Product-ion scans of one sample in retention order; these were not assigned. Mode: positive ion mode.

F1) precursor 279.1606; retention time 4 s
TOP (70-100%) | 149.0232 167.0336 191.0701 219.1017 233.0811 233.1185 279.1608
HIGH (30-70%) | 69.9799 80.0312 91.9614 149.8323 164.8447 215.1058 261.1490

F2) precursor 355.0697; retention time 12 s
TOP (70-100%) | 91.0569 355.0694
HIGH (30-70%) | 285.0087 286.9874 303.0190
MID (10-30%) | 268.9776
LOW (0-10%) | 53.0204 109.0672 114.0728 247.8553 250.9196 304.9979 315.7499

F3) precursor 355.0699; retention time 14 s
TOP (70-100%) | 91.0569
HIGH (30-70%) | 285.0085 286.9876 303.0191 355.0692
MID (10-30%) | 114.0731 268.9775
LOW (0-10%) | 63.8959 74.0277 109.0675 135.1222 173.1576 179.1017 191.7711 272.8787 304.9974

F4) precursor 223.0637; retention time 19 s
TOP (70-100%) | 223.0619
MID (10-30%) | 135.0813 163.0759 177.0551
LOW (0-10%) | 69.9239 121.9865 143.9575 146.0064 155.8643 159.0802 163.1123 165.0557 173.9310 177.0913 181.0497 191.0339 195.0659 195.0801 205.0504 205.0866 205.1229 217.2521

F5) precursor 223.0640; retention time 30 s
TOP (70-100%) | 223.0616
LOW (0-10%) | 55.0687 69.9044 73.9093 78.0333 96.0072 125.8885 145.0772 149.0584 149.0956 162.0731 163.0381 163.0749 177.0535 177.0902 181.0485 181.0857 195.0648 205.0849 205.1216 207.0330

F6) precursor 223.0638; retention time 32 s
TOP (70-100%) | 223.0615
MID (10-30%) | 177.0548 177.0910
LOW (0-10%) | 55.9500 58.0707 59.0460 59.0606 63.0279 80.0792 121.0648 121.1000 126.8876 135.0436 135.0803 149.0961 153.0558 163.0392 163.1121 195.1024 205.0148 205.0501 205.0874 207.0326 214.2320

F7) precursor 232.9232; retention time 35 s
TOP (70-100%) | 164.9195
MID (10-30%) | 164.9291 187.1115 205.0865 212.9206 215.0714 215.1084
LOW (0-10%) | 96.9216 119.9088 173.0962 190.2170 207.7982

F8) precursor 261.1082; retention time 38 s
TOP (70-100%) | 229.0984 246.0859
HIGH (30-70%) | 95.0853 213.0877 243.1153

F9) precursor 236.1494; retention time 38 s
TOP (70-100%) | 236.1466
LOW (0-10%) | 192.0568 216.0564 218.1156 220.0508 224.0612

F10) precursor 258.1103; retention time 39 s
TOP (70-100%) | 258.1097
LOW (0-10%) | 214.0418

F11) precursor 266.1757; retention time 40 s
TOP (70-100%) | 266.1754
LOW (0-10%) | 248.1278

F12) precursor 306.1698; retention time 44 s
TOP (70-100%) | 306.1711
LOW (0-10%) | 96.0808 99.0439 130.0865 243.1340 260.0885 274.1034 274.1471 278.1031 288.0885 288.1232 288.1630 289.1219

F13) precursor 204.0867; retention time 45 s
TOP (70-100%) | 126.0545
MID (10-30%) | 84.0441 138.0545 144.0653
LOW (0-10%) | 98.0600 127.0389 130.0861 131.0701 145.0853 162.0754 168.0655 172.0964 176.0696 176.1057 186.0773

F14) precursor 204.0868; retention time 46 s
TOP (70-100%) | 126.0545
MID (10-30%) | 84.0439 138.0544 144.0650
LOW (0-10%) | 97.0276 98.0594 162.0750 168.0652 176.0701 186.0763

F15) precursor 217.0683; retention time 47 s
TOP (70-100%) | 217.0679
LOW (0-10%) | 146.0803 155.0704 157.1013 161.0596 171.0803 171.1164 173.0956 175.0737 175.1112 189.0539 189.0885 189.1274 199.0758 199.1098

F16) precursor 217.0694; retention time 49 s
TOP (70-100%) | 217.0679
LOW (0-10%) | 143.0860 145.1004 147.0801 155.0701 157.1009 161.0598 161.0958 171.0801 171.1160 175.0750 175.1112 189.0550 189.0891 189.1260 198.9504 199.0743 199.1117 202.9639

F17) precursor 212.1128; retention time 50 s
TOP (70-100%) | 149.9852 152.0343 152.0710 163.0601 166.0863 188.9844
HIGH (30-70%) | 53.9811 68.8929 69.8903 85.9831 99.0758 124.0757 134.1235 142.9718 153.0102 156.1494 180.0648 180.1024 184.0983 194.0816 194.1542

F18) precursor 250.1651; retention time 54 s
TOP (70-100%) | 250.1633
LOW (0-10%) | 158.1173 159.0645 189.9788 218.1014 218.1387 232.0968 232.1159

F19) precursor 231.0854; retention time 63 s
TOP (70-100%) | 231.0830
LOW (0-10%) | 70.0651 126.0551 130.0866 133.1018 143.0853 146.0810 157.1012 159.0803 171.0806 171.1177 175.0755 175.1131 185.0603 185.0957 185.1326 189.0891 195.0773 199.0577 203.0674 203.0832 203.1046 213.0690 213.0869 213.1267 214.0866

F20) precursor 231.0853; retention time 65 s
TOP (70-100%) | 231.0830
LOW (0-10%) | 126.0552 128.0812 130.0862 143.0851 159.0805 167.0811 171.0800 171.1171 173.0961 175.0753 185.0592 185.0957 185.1321 189.0911 189.1245 195.0765 203.0666 203.0831 203.1071 203.1429 213.0668 213.0906 213.1277

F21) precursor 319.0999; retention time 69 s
TOP (70-100%) | 319.0990
LOW (0-10%) | 261.1081 273.1188 275.1383 287.1237 291.0974 291.1341 301.0808 301.1169 301.1481

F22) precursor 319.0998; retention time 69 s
TOP (70-100%) | 319.1000
LOW (0-10%) | 261.1073 273.0856 273.1229 275.1028 275.1391 291.1352 301.0822 301.1178 301.1464

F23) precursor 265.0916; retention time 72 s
TOP (70-100%) | 247.1078 247.1431
MID (10-30%) | 87.0435 205.0843 219.1125 220.0950 221.0923 221.1281 233.1259 237.0878 237.1220 247.0744 248.0913 249.9294
LOW (0-10%) | 145.0680 177.0894 179.0793 191.0686 191.1047 205.0474 205.0987 253.9827

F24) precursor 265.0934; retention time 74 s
TOP (70-100%) | 247.1083 247.1442
MID (10-30%) | 219.0777 219.1146 221.1270 237.0897 247.0744 248.0913 249.9291
LOW (0-10%) | 87.0436 144.0657 145.0687 163.0758 175.0073 179.0824 191.0702 192.0651 205.0845 205.1216 220.0971 229.0970 233.0927 233.1297 237.1266 248.1280

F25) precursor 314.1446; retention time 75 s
TOP (70-100%) | 296.1152
HIGH (30-70%) | 126.0552 208.0625 228.0696 236.0917 240.1241 240.1618 250.0724 250.1078 254.1037 268.0808 286.1095 296.0777 296.1513
MID (10-30%) | 51.0130 78.9622 99.9613 121.0806 134.9632 152.0709 176.7933 181.8524 197.8504 205.0871 224.0932 232.0963

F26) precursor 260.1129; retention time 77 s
TOP (70-100%) | 260.1099
MID (10-30%) | 214.1070
LOW (0-10%) | 122.0593 125.0592 136.0752 150.0542 152.0702 154.0860 160.0965 168.0643 174.0765 180.0647 182.0807 184.0963 186.0755 196.0960 200.0914 201.0688 210.0756 212.0917 224.0912 232.0978 242.1013 245.0888

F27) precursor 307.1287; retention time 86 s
TOP (70-100%) | 307.1301
HIGH (30-70%) | 263.1747
MID (10-30%) | 289.1187
LOW (0-10%) | 162.0910 180.1017 227.1545 245.1283 245.1637 261.0896 261.1243 263.1044 263.1390 275.1027 275.1406 279.1332 289.0824 289.1535

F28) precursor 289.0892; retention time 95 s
TOP (70-100%) | 289.0893
LOW (0-10%) | 186.0216 201.0896 243.0458 243.1392 245.0927 245.1288 257.1285 261.0887 261.1218 271.0717 271.1083

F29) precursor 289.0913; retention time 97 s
TOP (70-100%) | 289.0898
LOW (0-10%) | 186.0207 201.0910 214.0174 229.1222 243.0433 243.1030 245.0925 245.1284 257.1319 261.0879 261.1260 271.0727 271.1082 271.1326 271.1701

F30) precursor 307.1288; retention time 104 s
TOP (70-100%) | 307.1299
MID (10-30%) | 289.1187
LOW (0-10%) | 168.0652 205.0976 233.0926 243.0822 243.1135 244.0971 245.0911 245.1276 247.1080 261.0911 261.1253 262.1059 263.1047 263.1367 263.1783 271.1069 272.0926 275.1020 275.1387 279.0993 279.1323 289.0827 289.1547 290.0996

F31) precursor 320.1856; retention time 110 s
TOP (70-100%) | 320.1862
LOW (0-10%) | 230.1546 232.0976 258.1504 260.0950 274.0718 274.1041 275.1034 276.1316 292.1210 302.1104 302.1373 303.0981 303.1347

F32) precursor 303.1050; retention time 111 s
TOP (70-100%) | 303.1037
LOW (0-10%) | 186.0221 229.0846 257.0588 257.0880 257.1206 259.1075 271.0783 271.1265 275.1017 275.1381 285.0500 285.0862 285.1232 285.1493

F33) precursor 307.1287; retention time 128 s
TOP (70-100%) | 307.1296
MID (10-30%) | 289.1182
LOW (0-10%) | 215.1066 218.1169 233.0941 243.1100 243.1697 244.0966 245.1295 246.1119 247.1108 257.1296 258.1116 261.0869 261.1227 262.1068 263.1022 263.1381 265.1172 271.1086 272.0914 275.1022 275.1387 278.1373 279.1017 279.1340 289.0823 289.1542 290.0998 290.1405

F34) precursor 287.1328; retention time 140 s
TOP (70-100%) | 287.1357
MID (10-30%) | 243.1408
LOW (0-10%) | 61.0108 75.0259 103.0206 121.0317 133.1004 140.0710 144.1026 157.1014 161.0954 177.0670 179.1064 195.1385 203.1075 209.1002 213.0901 213.1270 221.1171 227.0712 227.1049 227.1409 241.0872 241.1227 242.0833 243.0778 243.1153 255.1132 255.1363 259.1133 269.0610 269.0929 269.1230 269.1532

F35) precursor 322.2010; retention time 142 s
TOP (70-100%) | 322.2030
LOW (0-10%) | 248.0933 258.1139 260.0933 262.1056 276.0826 276.1205 277.1204 278.1414 286.1115 289.1196 290.1220 294.1377 303.1328 304.0836 304.1218 304.1609 305.1156 305.1513

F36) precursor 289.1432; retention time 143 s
TOP (70-100%) | 271.0709
MID (10-30%) | 111.0436
LOW (0-10%) | 205.0852 245.1643 257.1285 271.1056 271.1320

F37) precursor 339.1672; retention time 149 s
TOP (70-100%) | 339.1630
MID (10-30%) | 226.0816
LOW (0-10%) | 205.0970 236.0660 249.1699 267.1807 277.1655 279.1706 293.1157 293.1600 295.1749 303.1348 307.1305 311.1702 321.1097 321.1500 324.1682

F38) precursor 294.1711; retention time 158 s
TOP (70-100%) | 294.1716
LOW (0-10%) | 150.0769 234.0757 248.0898 249.1232 262.1058 276.0836 276.1249 276.1624 277.0848 277.1204 277.1571

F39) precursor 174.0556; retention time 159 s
TOP (70-100%) | 174.0549
HIGH (30-70%) | 146.0597

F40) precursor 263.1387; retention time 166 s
TOP (70-100%) | 263.1396
MID (10-30%) | 245.1277
LOW (0-10%) | 70.0647 116.0699 120.0802 158.0958 203.0824 213.1013 216.1011 217.1020 217.1368 219.1139 219.1478 231.0789 231.1120 235.1101 235.1441 245.0557 245.0943 246.1114

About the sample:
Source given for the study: environmental samples
Instrument: LTQ Orbitrap Elite
Sample: extract: PPL solid-phase extraction; setting: coastal pier, diel sampling; material: seawater dissolved organic matter; method: positive mode DDA LC-MS/MS, LTQ Orbitrap Elite
Data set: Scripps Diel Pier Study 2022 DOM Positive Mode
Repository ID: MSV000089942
